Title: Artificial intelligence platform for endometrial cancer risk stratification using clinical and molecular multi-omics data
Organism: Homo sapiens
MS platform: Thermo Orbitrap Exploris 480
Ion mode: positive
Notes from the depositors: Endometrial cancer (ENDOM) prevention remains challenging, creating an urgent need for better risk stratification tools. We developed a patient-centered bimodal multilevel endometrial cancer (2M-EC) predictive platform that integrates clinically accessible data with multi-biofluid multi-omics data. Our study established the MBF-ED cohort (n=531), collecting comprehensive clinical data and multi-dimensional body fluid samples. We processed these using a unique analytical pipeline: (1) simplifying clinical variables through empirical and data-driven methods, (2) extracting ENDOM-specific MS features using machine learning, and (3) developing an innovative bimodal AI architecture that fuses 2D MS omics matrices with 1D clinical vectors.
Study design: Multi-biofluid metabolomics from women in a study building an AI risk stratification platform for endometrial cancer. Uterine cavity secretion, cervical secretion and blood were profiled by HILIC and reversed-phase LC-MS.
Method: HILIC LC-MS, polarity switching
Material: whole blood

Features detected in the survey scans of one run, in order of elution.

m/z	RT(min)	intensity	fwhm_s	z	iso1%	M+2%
207.113	4.23	1.4e6	7	1	13	-
197.129	4.23	5.7e5	7	-	-	-
160.076	4.24	9.5e5	10	-	-	-
414.300	4.25	2.9e6	5	1	28	6
640.346	4.25	8.8e5	7	1	40	-
107.049	4.25	6.9e5	15	-	-	-
454.293	4.25	6.6e5	5	1	30	-
703.201	4.27	2.4e6	6	1	42	16
220.108	4.27	1.6e6	59	-	-	-
118.086	4.27	1.6e6	19	-	-	-
647.235	4.27	1.2e6	5	1	35	-
315.134	4.27	8.3e5	7	1	20	-
85.076	4.27	8.2e5	18	-	-	-
723.299	4.27	6.2e5	5	1	62	23
443.145	4.27	6.1e5	5	1	18	-
273.049	4.27	5.1e5	9	-	-	-
318.228	4.27	4.5e5	6	-	-	-
127.098	4.28	3.7e6	9	1	6	-
86.097	4.28	1.9e6	8	1	6	-
158.118	4.28	1.0e6	8	-	-	-
203.139	4.28	7.7e5	6	-	-	-
128.082	4.28	4.7e5	15	-	-	-
413.162	4.28	4.7e5	25	1	25	-
236.092	4.29	5.6e5	13	-	-	-
230.096	4.31	5.4e5	5	1	26	-
330.228	4.32	1.7e6	7	1	19	-
246.124	4.32	7.5e5	7	1	12	-
272.186	4.32	5.7e5	6	-	-	-
267.980	4.32	4.9e5	7	-	-	-
118.086	4.33	2.0e6	5	-	-	-
130.098	4.33	5.4e5	9	-	-	-
265.982	4.33	5.2e5	5	-	-	-
85.028	4.34	4.7e5	4	-	-	-
306.102	4.36	5.2e6	6	1	15	4
374.254	4.36	6.1e5	5	1	19	-
135.003	4.36	5.2e5	38	-	-	-
262.112	4.36	4.7e5	6	-	-	-
224.128	4.36	4.6e5	7	-	-	-
500.179	4.37	4.5e6	7	1	30	6
605.237	4.37	4.0e6	5	1	37	7
582.246	4.37	1.8e6	6	-	-	-
581.240	4.37	1.6e6	5	-	-	-
621.211	4.37	1.5e6	5	1	37	12
583.757	4.38	1.4e6	5	-	-	-
516.153	4.38	1.3e6	6	1	33	11
91.054	4.38	5.4e5	7	-	-	-
115.050	4.40	1.7e6	18	-	-	-
146.118	4.40	5.1e5	9	-	-	-
603.293	4.41	3.3e6	5	1	31	17
361.274	4.41	1.5e6	5	1	29	-
643.285	4.41	1.3e6	5	1	37	-
85.029	4.41	1.2e6	7	-	-	-
621.303	4.41	1.2e6	5	1	32	-
187.097	4.41	6.6e5	7	-	-	-
341.305	4.41	4.7e5	5	-	-	-
339.289	4.42	6.1e5	7	1	18	-
583.321	4.42	5.4e5	5	1	28	-
659.259	4.42	5.1e5	5	1	41	-
486.379	4.43	8.2e5	5	1	37	-
581.308	4.43	5.8e5	5	1	29	-
266.139	4.44	6.8e5	6	1	25	-
337.274	4.46	1.7e6	7	1	24	-
619.285	4.46	6.9e5	5	1	30	-
579.293	4.47	1.4e6	5	1	30	-
173.129	4.47	1.3e6	11	-	-	-
144.113	4.47	7.2e5	11	-	-	-
485.268	4.47	4.8e5	5	1	28	-
86.097	4.48	2.0e6	9	1	6	-
71.060	4.48	6.8e5	18	-	-	-
169.134	4.50	1.2e6	48	-	-	-
226.082	4.50	1.0e6	7	1	11	-
192.102	4.50	5.9e5	7	-	-	-
412.285	4.51	4.8e6	5	1	26	4
118.086	4.51	2.9e6	15	-	-	-
114.066	4.51	2.3e6	13	-	-	-
430.295	4.51	2.3e6	5	1	28	6
262.119	4.51	2.2e6	5	1	14	-
488.298	4.51	2.0e6	5	1	30	4
471.176	4.51	1.2e6	10	1	27	-
504.272	4.51	9.9e5	4	1	28	-
484.363	4.51	8.8e5	5	1	28	-
315.134	4.51	8.5e5	6	1	21	-
448.306	4.51	7.3e5	5	1	26	-
466.316	4.51	6.5e5	5	1	28	-
337.253	4.51	6.5e5	5	1	24	-
152.071	4.51	5.7e5	8	-	-	-
193.097	4.51	4.7e5	5	-	-	-
233.150	4.51	4.6e5	6	-	-	-
302.196	4.52	1.1e6	7	1	17	-
142.086	4.52	6.1e5	6	-	-	-
510.280	4.52	5.7e5	6	1	32	-
290.160	4.53	9.0e5	5	1	14	-
144.077	4.53	6.1e5	7	-	-	-
237.117	4.55	8.2e5	5	-	-	-
300.181	4.55	5.4e5	5	-	-	-
281.107	4.56	3.5e6	5	1	13	-
244.079	4.57	3.6e6	6	1	11	-
244.155	4.57	2.9e6	6	1	15	-
210.050	4.58	4.4e6	3	1	11	-
260.053	4.58	1.6e6	6	1	11	-
226.024	4.58	1.2e6	5	-	-	-
631.395	4.58	5.4e5	3	1	30	-
438.298	4.58	5.3e5	5	1	24	-
149.060	4.59	5.1e6	7	1	10	-
107.049	4.59	2.1e6	7	1	12	-
79.054	4.59	7.3e5	7	-	-	-
77.038	4.59	5.5e5	3	-	-	-
509.335	4.60	1.8e6	5	1	37	-
649.250	4.60	9.7e5	6	1	32	-
307.144	4.60	9.5e5	5	-	-	-
93.070	4.60	7.2e5	4	-	-	-
121.078	4.60	7.1e5	6	-	-	-
218.092	4.60	6.6e5	47	-	-	-
145.076	4.60	5.1e5	49	-	-	-
531.317	4.60	4.9e5	4	-	-	-
458.347	4.61	3.3e6	4	1	23	-
132.081	4.61	3.2e6	3	1	8	-
131.049	4.61	2.7e6	7	1	12	-
91.054	4.61	2.2e6	7	-	-	-
307.044	4.61	1.1e6	13	-	-	-
201.066	4.61	8.7e5	6	-	-	-
117.057	4.61	6.0e5	7	-	-	-
562.326	4.61	5.8e5	5	-	-	-
615.244	4.61	5.4e5	7	-	-	-
144.081	4.62	5.9e6	7	1	11	-
249.061	4.62	5.9e6	9	1	13	-
196.108	4.62	5.2e6	7	-	-	-
631.240	4.62	2.9e6	7	1	44	-
653.223	4.62	8.0e5	6	1	47	-
104.102	4.62	7.8e5	6	-	-	-
796.524	4.62	5.7e5	5	1	58	-
190.086	4.62	5.5e5	6	-	-	-
491.106	4.62	5.5e5	7	-	-	-
243.053	4.63	2.4e6	4	1	20	-
475.133	4.63	1.8e6	7	1	23	-
227.079	4.63	1.4e6	4	-	-	-
160.076	4.63	1.3e6	7	-	-	-
130.065	4.63	1.0e6	7	-	-	-
669.195	4.63	6.9e5	5	1	40	-
717.178	4.63	5.6e5	5	-	-	-
157.076	4.63	4.6e5	7	-	-	-
534.295	4.65	1.7e6	6	1	25	-
701.204	4.65	1.5e6	5	1	35	-
142.065	4.65	1.0e6	6	-	-	-
143.073	4.65	9.6e5	6	-	-	-
166.096	4.65	6.8e5	6	-	-	-
120.086	4.65	6.3e5	7	-	-	-
558.295	4.65	4.7e5	7	-	-	-
132.081	4.66	2.8e6	3	-	-	-
115.054	4.66	6.9e5	7	-	-	-
281.009	4.66	5.5e5	9	-	-	-
197.111	4.67	4.7e5	7	-	-	-
136.076	4.68	6.5e5	7	-	-	-
192.066	4.69	2.5e6	7	1	11	-
209.092	4.69	2.2e6	7	1	11	-
265.035	4.69	2.2e6	10	-	-	-
94.065	4.69	1.0e6	7	-	-	-
174.055	4.69	4.6e5	7	-	-	-
319.136	4.70	1.1e6	5	1	14	-
127.050	4.70	8.1e5	4	-	-	-
335.110	4.70	7.5e5	5	-	-	-
86.100	4.70	6.7e5	2	-	-	-
188.084	4.70	6.3e5	8	-	-	-
253.056	4.70	6.3e5	8	-	-	-
85.028	4.71	9.3e5	7	-	-	-
173.081	4.71	5.4e5	6	-	-	-
189.123	4.71	5.1e5	8	-	-	-
456.332	4.72	4.7e6	5	1	31	5
363.163	4.72	9.7e5	5	-	-	-
246.095	4.72	9.1e5	6	-	-	-
192.040	4.72	5.2e5	9	-	-	-
89.035	4.73	2.1e6	8	-	-	-
87.094	4.73	5.5e5	7	-	-	-
133.099	4.73	4.9e5	6	-	-	-
176.066	4.74	2.4e6	7	1	10	-
633.255	4.74	2.0e6	7	1	41	12
219.134	4.74	9.7e5	6	-	-	-
379.136	4.74	9.2e5	5	-	-	-
175.119	4.74	5.2e5	10	-	-	-
203.040	4.74	5.0e5	6	-	-	-
186.087	4.74	4.9e5	5	-	-	-
423.162	4.76	7.6e5	5	-	-	-
407.189	4.76	6.4e5	5	-	-	-
451.136	4.76	6.1e5	9	1	33	-
291.084	4.76	5.1e5	5	-	-	-
275.111	4.77	1.1e6	6	1	14	-
209.103	4.77	5.0e5	6	-	-	-
310.133	4.77	4.6e5	6	-	-	-
158.118	4.78	3.5e6	7	1	10	-
85.076	4.78	2.2e6	3	-	-	-
467.188	4.78	5.8e5	5	-	-	-
451.215	4.78	5.6e5	4	-	-	-
252.171	4.79	1.1e6	53	-	-	-
454.316	4.79	7.6e5	5	1	30	-
287.244	4.79	5.3e5	14	-	-	-
220.118	4.80	3.4e6	5	1	8	-
665.245	4.80	8.1e5	4	1	39	-
100.076	4.80	7.0e5	5	-	-	-
255.091	4.81	1.5e6	5	1	14	-
616.177	4.81	4.8e5	8	1	42	-
